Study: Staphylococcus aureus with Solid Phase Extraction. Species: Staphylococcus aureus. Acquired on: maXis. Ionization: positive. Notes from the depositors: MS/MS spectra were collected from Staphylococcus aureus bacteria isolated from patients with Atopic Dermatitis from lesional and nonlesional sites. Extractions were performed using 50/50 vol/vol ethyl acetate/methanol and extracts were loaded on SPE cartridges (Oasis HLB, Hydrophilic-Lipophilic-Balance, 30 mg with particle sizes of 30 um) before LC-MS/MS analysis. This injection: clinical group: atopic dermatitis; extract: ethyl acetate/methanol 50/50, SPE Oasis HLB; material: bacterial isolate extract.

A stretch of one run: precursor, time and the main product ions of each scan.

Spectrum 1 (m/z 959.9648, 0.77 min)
strong (>30%): 959.9532
medium (5-30%): 244.9469 266.9244 357.1224 599.9203 608.8892 614.0891 678.0038 721.9812 723.3078 957.9910
weak (<5%): 521.6689 691.9521 713.9591 951.0424

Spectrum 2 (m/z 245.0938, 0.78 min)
strong (>30%): 181.0993 203.0312
medium (5-30%): 100.1202 183.0315 202.9839

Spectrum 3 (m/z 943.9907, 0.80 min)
strong (>30%): 943.9915
medium (5-30%): 496.7616 546.7745 866.8961 879.9578 931.8653 941.0281

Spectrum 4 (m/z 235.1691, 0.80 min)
strong (>30%): 235.1706

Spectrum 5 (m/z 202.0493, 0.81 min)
strong (>30%): 202.0465
medium (5-30%): 159.9610 173.1316 183.0264

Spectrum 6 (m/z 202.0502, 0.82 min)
strong (>30%): 202.0507
medium (5-30%): 87.0568 96.9378 153.0899 159.9672 169.0518 177.9726 183.0220
weak (<5%): 188.0517

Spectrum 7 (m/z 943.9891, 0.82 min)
strong (>30%): 943.9916
medium (5-30%): 632.8625 893.7490

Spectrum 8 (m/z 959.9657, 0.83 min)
strong (>30%): 957.9913 959.9719
medium (5-30%): 250.9055 480.4804 490.9069 539.9216 561.8909 713.9713 800.9109 843.9669 847.7379 854.7363 900.1037 926.1776 948.7415 957.9284
weak (<5%): 723.9999

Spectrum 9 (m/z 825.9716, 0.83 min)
strong (>30%): 154.9938 205.1045 229.9244 230.9249 243.9377 245.8945 339.9219 355.9151 357.9129 415.0710 449.9058 469.9070 522.7577 570.9636 581.9183 581.9534 582.9352 583.9345 693.8837 693.9283 707.9801 709.0734
medium (5-30%): 263.9124 459.9606 545.9452

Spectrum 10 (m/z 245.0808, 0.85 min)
strong (>30%): 203.0322
medium (5-30%): 131.0726 183.0306 204.0376 221.0620 227.2344

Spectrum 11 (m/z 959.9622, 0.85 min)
strong (>30%): 957.9988 959.9573
medium (5-30%): 129.0571 283.1004 288.7800 355.8352 470.9078 499.9268 656.1360 794.1248

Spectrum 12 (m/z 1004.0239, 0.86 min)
strong (>30%): 943.9900 944.9853
medium (5-30%): 599.0566 663.1766 943.7631 943.8196 943.9158 944.2941 945.3400 961.9493
weak (<5%): 944.3438 1000.2216

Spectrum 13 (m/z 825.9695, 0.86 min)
strong (>30%): 825.9671
medium (5-30%): 202.9384 254.9803 263.8978 264.8946 306.9092 337.9103 350.8525 360.3080 361.3643 361.9510 378.8916 391.9366 400.2270 407.8903 449.9277 472.8414 509.8538 543.9384 563.9267 577.9955 581.9127 581.9579 582.9050 582.9396 583.7682 590.7897 621.9883 673.1002 673.9135 693.8832 693.9769 713.9567 783.8644 823.0058 823.0648

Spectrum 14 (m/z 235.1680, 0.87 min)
strong (>30%): 235.1683
medium (5-30%): 179.1098

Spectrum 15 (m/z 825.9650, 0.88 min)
strong (>30%): 825.9700
medium (5-30%): 243.8832 245.8955 247.8966 263.9021 265.8953 266.8872 299.9301 323.9216 333.9569 335.9072 357.9040 449.9138 450.8427 468.4734 471.9147 504.1414 562.8825 565.9758 581.9448 628.8914 676.9914 691.4869 693.9472
weak (<5%): 264.8812 277.8938 315.8915 321.9315 515.9348 534.7278 543.9614 607.0987 622.0261

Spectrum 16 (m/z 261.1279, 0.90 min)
strong (>30%): 203.0323
medium (5-30%): 180.0177 181.2042 204.0334 227.0379 239.0763 258.0406

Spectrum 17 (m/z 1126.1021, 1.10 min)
strong (>30%): 188.0677 205.0976 922.0111
medium (5-30%): 177.0157 189.0395 205.0542 206.1020 207.0981 558.9119 565.9771 677.9669 790.0145 916.0513 923.0197 1065.9806
weak (<5%): 188.0296 644.8506 660.7901 847.9794 925.4188 944.0040

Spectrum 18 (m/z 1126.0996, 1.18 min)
strong (>30%): 188.0702 205.0993 921.9859
medium (5-30%): 189.0783 205.0247 206.0973 208.0997 245.9400 284.0968 319.9395 321.9276 338.0657 453.9242 657.0184 678.8953 748.8356 921.7728 921.9203 922.0838 923.0172
weak (<5%): 205.0661 205.1653 283.1137 454.9221 654.1241 830.9927 943.9868

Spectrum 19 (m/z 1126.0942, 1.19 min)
strong (>30%): 188.0705 205.0969
medium (5-30%): 189.0722 206.1027 207.0591 585.9492 922.0074 923.0200 1088.0870
weak (<5%): 188.2319 209.1206 372.9307 678.9703 686.2324 693.0252 869.9917 872.0192 924.0120 943.9309 943.9664

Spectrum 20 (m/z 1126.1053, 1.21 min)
strong (>30%): 188.0713 205.0963 206.1002
medium (5-30%): 209.1182 345.0995 921.9290 922.0442 924.0361
weak (<5%): 118.0628 189.0497 190.0629 203.0717 205.8176 210.0821 229.9155 550.6805 588.8464 642.3200 643.9634 738.6135 773.4990 788.0481 789.9844 818.7005 921.5032 923.0189 943.9838 1078.9818 1092.5564

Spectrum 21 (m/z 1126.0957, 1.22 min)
strong (>30%): 188.0710 205.0965 922.0140
medium (5-30%): 119.0637 159.0962 189.0734 190.0702 206.1004 207.0955 261.0569 414.9394 763.8708 789.9867 855.7372 923.0089
weak (<5%): 581.8699 677.8571 720.8441 733.0710 769.9050 804.8184 924.0148 946.0164

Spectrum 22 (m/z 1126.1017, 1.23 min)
strong (>30%): 188.0713 205.0966 922.0090
medium (5-30%): 189.0652 206.1006
weak (<5%): 205.0236 205.0642 208.0962 283.0949 478.8924 705.8998 733.9664 921.8819 923.0219 943.9944 988.9224 992.0994 1005.9771 1012.7468 1113.9399

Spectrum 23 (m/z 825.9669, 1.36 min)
strong (>30%): 205.0993 622.0250 825.9649
medium (5-30%): 118.0674 188.0459 210.9660 228.9135 243.8859 245.8891 245.9050 250.0525 254.9212 262.1407 264.8930 265.8999 335.9105 337.8955 338.9276 353.0227 373.9316 394.9998 475.9865 479.9347 521.8525 538.9497 581.8697 581.9322 583.9427 677.9813 693.9401 695.3381 695.9500 748.2312 753.9689 783.9143 789.9789

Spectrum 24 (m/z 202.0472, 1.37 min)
strong (>30%): 202.0506
medium (5-30%): 147.0654 188.0809
weak (<5%): 183.6329

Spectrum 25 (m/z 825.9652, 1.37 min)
strong (>30%): 825.9763
medium (5-30%): 225.9377 227.0715 234.8612 248.9014 249.0736 263.9069 285.9455 295.9061 299.9215 339.8972 359.9511 377.9088 414.9572 419.9486 439.0999 479.9412 539.9973 559.9349 622.0280 637.9794 673.9329 693.9067
weak (<5%): 245.9017 265.8797 357.9104 449.8289 469.8574 579.9109 581.9191 582.0222 624.0319 675.9995 695.0070 695.9554 824.2875

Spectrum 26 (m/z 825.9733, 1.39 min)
strong (>30%): 825.9637
medium (5-30%): 205.0729 205.0975 245.8933 263.9591 273.0131 337.8995 360.8999 579.9241 581.9257 582.9305 622.0379 657.9637 695.9579
weak (<5%): 359.8997 414.0874 429.9517 561.9229 561.9909 610.8853 621.9944 677.9883 773.9789 781.1169 789.8708

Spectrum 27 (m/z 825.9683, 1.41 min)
strong (>30%): 825.9598
medium (5-30%): 248.8896 268.8942 284.1064 285.9587 287.9020 345.9228 357.8622 429.8911 447.9130 469.9219 471.9184 581.9525 622.0229 678.9655 693.8895 693.9363
weak (<5%): 206.0952 245.8755 250.9171 261.9016 297.9407 339.9096 375.8884 381.0184 497.0581 540.0424 561.9592 579.9446 581.9170 582.9229 583.9260 644.4395 690.0706 821.9973 823.2169

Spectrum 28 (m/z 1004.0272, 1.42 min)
strong (>30%): 943.9924
medium (5-30%): 205.1015 250.1220 283.0880 289.0569 348.8708 483.9697 519.0033 520.9404 652.8902 713.6526 881.6412 944.9960
weak (<5%): 441.0695 456.0586 471.9225 685.8170 738.8616 790.0060 927.9952 929.0667 936.8720 943.8472 944.3747 945.3493 949.4186

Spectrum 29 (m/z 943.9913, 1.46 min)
strong (>30%): 943.9909
medium (5-30%): 227.9268 248.9219 450.9473 487.6959 498.9292 545.9641 660.4799 768.9023
weak (<5%): 325.2608 433.9321 690.8472 703.9864 713.8428 790.0203 926.9142

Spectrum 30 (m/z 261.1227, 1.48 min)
strong (>30%): 107.0470 203.0162 217.1178 233.1286 241.1245
medium (5-30%): 192.9114 212.7930 233.1031

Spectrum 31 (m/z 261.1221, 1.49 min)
strong (>30%): 107.0517 147.0363 203.0357 233.1261 256.8688 259.1613
medium (5-30%): 204.0364 225.0341

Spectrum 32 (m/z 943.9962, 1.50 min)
strong (>30%): 943.9904
medium (5-30%): 319.2264 350.9082 431.9458 451.9730 462.8109 634.2567 678.0150 822.8198 826.0018
weak (<5%): 282.7289 285.2537 323.9541 476.8500 561.8883 681.0927 760.8339 789.9291 830.2263

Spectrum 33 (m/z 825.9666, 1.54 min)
strong (>30%): 825.9606
medium (5-30%): 175.9878 236.9720 245.8941 265.8718 315.9350 320.9221 326.8638 337.8929 413.9476 416.9178 469.9025 471.9249 472.8268 482.9866 507.0073 523.9608 581.9343 582.9615 611.0391 693.9246 693.9678 694.9666 696.5974 823.0176
weak (<5%): 254.9963 280.8458 335.9092 339.9446 384.0436 675.9508 677.9752

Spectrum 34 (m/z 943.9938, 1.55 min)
strong (>30%): 943.9956
medium (5-30%): 452.9916 473.0962 513.0680
weak (<5%): 487.5450 525.1201 546.9648 594.6677 664.0072 843.7944 935.4567

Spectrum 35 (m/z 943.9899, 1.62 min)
strong (>30%): 943.9932
medium (5-30%): 175.0409 257.0867 283.1120 424.4648 602.0146 657.9399 662.9551 668.9413 702.9783 912.1743 941.0829

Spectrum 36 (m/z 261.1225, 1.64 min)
strong (>30%): 136.0779 196.9241 202.0527 203.0312 245.0881

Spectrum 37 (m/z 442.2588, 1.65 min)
strong (>30%): 230.1146
medium (5-30%): 197.1271 206.9104 213.0804 231.1202 244.1290 333.0546 359.2464 394.9983 423.2055

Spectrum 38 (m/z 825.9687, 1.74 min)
strong (>30%): 825.9666
medium (5-30%): 113.0245 173.9931 225.9468 230.9360 245.8777 247.9224 266.8769 275.9018 337.8911 377.9091 493.4022 516.2870 534.9889 580.8712 581.9370 584.8884 586.9410 673.9548 694.9436 695.8132 695.9868 696.9445 770.8369
weak (<5%): 229.9129 243.8964 273.8815 419.9271 471.9020 513.9204 545.9431 564.8985 582.9220 673.9202 693.9568 729.1147

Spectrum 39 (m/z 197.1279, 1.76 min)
strong (>30%): 197.1280
medium (5-30%): 160.9694

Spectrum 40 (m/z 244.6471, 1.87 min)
strong (>30%): 84.0828 129.1011 203.0338 217.1315
medium (5-30%): 104.0538 176.0768 218.1269 226.1526 227.1266
